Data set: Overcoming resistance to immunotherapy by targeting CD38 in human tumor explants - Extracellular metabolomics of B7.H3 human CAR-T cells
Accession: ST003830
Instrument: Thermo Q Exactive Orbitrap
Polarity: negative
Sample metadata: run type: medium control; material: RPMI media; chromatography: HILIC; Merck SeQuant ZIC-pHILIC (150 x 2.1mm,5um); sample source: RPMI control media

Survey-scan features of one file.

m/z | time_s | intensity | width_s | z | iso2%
191.019 | 445 | 1.9e7 | 13 | 1 | 1
129.019 | 445 | 1.3e7 | 10 | 1 | -
294.993 | 445 | 5.5e6 | 14 | - | -
181.025 | 445 | 3.0e6 | 13 | 1 | -
107.036 | 448 | 5.8e6 | 5 | - | -
150.017 | 448 | 4.7e6 | 5 | - | -
372.970 | 450 | 4.2e6 | 13 | 1 | 5
129.038 | 451 | 4.9e6 | 6 | - | -
245.077 | 452 | 3.2e6 | 14 | 1 | -
305.051 | 454 | 1.0e7 | 13 | 1 | -
151.061 | 454 | 6.4e6 | 13 | 1 | 10
275.040 | 454 | 3.3e6 | 14 | 1 | -
421.115 | 455 | 5.1e6 | 8 | 1 | -
202.048 | 455 | 4.8e6 | 14 | 1 | 5
215.019 | 455 | 3.9e6 | 10 | 1 | -
261.061 | 456 | 5.3e7 | 13 | 1 | 2
365.035 | 456 | 4.7e6 | 11 | 1 | -
180.066 | 457 | 1.7e8 | 11 | 1 | -
190.093 | 457 | 1.3e7 | 13 | - | -
171.030 | 457 | 9.6e6 | 13 | 1 | -
383.122 | 457 | 5.9e6 | 10 | 1 | 3
265.073 | 458 | 6.2e6 | 8 | 1 | -
342.119 | 458 | 5.5e6 | 16 | 1 | -
443.012 | 458 | 3.3e6 | 11 | 1 | -
217.035 | 458 | 3.1e6 | 14 | - | -
105.019 | 460 | 1.5e7 | 8 | - | -
375.074 | 460 | 6.8e6 | 12 | 1 | -
214.035 | 460 | 4.4e6 | 16 | 1 | -
219.031 | 462 | 7.2e6 | 12 | 1 | -
130.014 | 462 | 3.5e6 | 5 | 1 | -
130.087 | 463 | 1.2e7 | 6 | - | -
107.036 | 463 | 3.2e6 | 3 | - | -
128.035 | 471 | 1.0e8 | 7 | 1 | -
130.087 | 471 | 1.4e7 | 7 | - | -
107.036 | 471 | 7.5e6 | 5 | - | -
307.112 | 471 | 3.6e6 | 8 | - | -
449.110 | 473 | 7.1e6 | 20 | 1 | -
71.014 | 474 | 3.4e6 | 6 | - | -
293.068 | 475 | 5.9e7 | 11 | 1 | 2
94.980 | 475 | 2.0e7 | 38 | - | -
292.072 | 475 | 1.5e7 | 11 | - | -
130.087 | 477 | 8.2e6 | 9 | - | -
469.100 | 478 | 9.4e6 | 14 | 1 | 5
283.029 | 478 | 7.8e6 | 21 | - | -
105.019 | 478 | 7.6e6 | 7 | - | -
379.068 | 478 | 6.9e6 | 22 | 1 | -
101.024 | 478 | 6.5e6 | 5 | - | -
366.109 | 479 | 6.0e7 | 16 | - | -
370.099 | 479 | 1.8e7 | 15 | 1 | 4
179.056 | 479 | 8.9e6 | 17 | - | -
367.105 | 480 | 2.4e8 | 14 | 1 | 3
135.030 | 480 | 4.8e6 | 5 | - | -
554.158 | 480 | 4.6e6 | 15 | - | -
555.155 | 481 | 9.6e6 | 14 | 1 | 5
190.035 | 482 | 4.2e7 | 26 | 1 | -
130.014 | 482 | 2.6e7 | 30 | 1 | 1
378.084 | 482 | 6.8e6 | 22 | 1 | -
89.024 | 483 | 2.3e7 | 33 | - | -
113.024 | 483 | 1.0e7 | 16 | - | -
101.024 | 483 | 8.0e6 | 9 | - | -
493.100 | 483 | 7.3e6 | 18 | 1 | 6
71.014 | 483 | 6.1e6 | 11 | - | -
143.035 | 483 | 3.9e6 | 15 | 1 | -
173.093 | 483 | 3.6e6 | 15 | 1 | -
323.062 | 483 | 3.5e6 | 22 | 1 | -
161.045 | 485 | 9.2e6 | 17 | 1 | -
127.003 | 486 | 8.3e7 | 15 | 1 | 1
170.993 | 486 | 6.3e7 | 14 | 1 | 1
323.079 | 486 | 2.8e7 | 10 | 1 | 2
94.980 | 487 | 2.2e7 | 17 | - | -
322.083 | 487 | 6.9e6 | 12 | - | -
351.074 | 493 | 4.0e7 | 10 | 1 | 3
350.077 | 493 | 1.0e7 | 10 | - | -
164.038 | 493 | 3.6e6 | 6 | - | -
331.047 | 495 | 3.3e6 | 21 | - | -
290.087 | 498 | 2.7e7 | 13 | 1 | 2
164.038 | 500 | 1.1e7 | 8 | - | -
353.089 | 501 | 4.0e7 | 12 | 1 | 3
94.980 | 501 | 2.1e7 | 12 | - | -
352.093 | 501 | 9.8e6 | 12 | - | -
130.087 | 501 | 5.6e6 | 8 | - | -
157.036 | 501 | 4.4e6 | 14 | 1 | -
325.094 | 502 | 2.9e7 | 9 | 1 | 2
324.098 | 502 | 7.0e6 | 9 | - | -
371.136 | 502 | 6.2e6 | 9 | 1 | 3
181.071 | 503 | 7.7e7 | 13 | 1 | 1
78.919 | 504 | 4.0e6 | 14 | - | -
201.051 | 505 | 8.3e6 | 9 | 1 | -
260.997 | 505 | 5.8e6 | 8 | 1 | 103
80.917 | 505 | 4.8e6 | 12 | - | -
201.040 | 505 | 3.6e6 | 26 | - | -
285.045 | 506 | 5.0e6 | 13 | - | -
173.009 | 508 | 2.1e7 | 32 | 1 | -
355.105 | 508 | 8.1e6 | 7 | 1 | 3
167.021 | 508 | 6.3e6 | 9 | 1 | -
217.048 | 509 | 1.1e7 | 18 | 1 | 33
103.003 | 510 | 4.4e7 | 6 | - | -
98.967 | 510 | 4.5e6 | 5 | - | -
197.807 | 511 | 3.0e6 | 11 | - | -
165.040 | 512 | 2.1e8 | 11 | 1 | 1
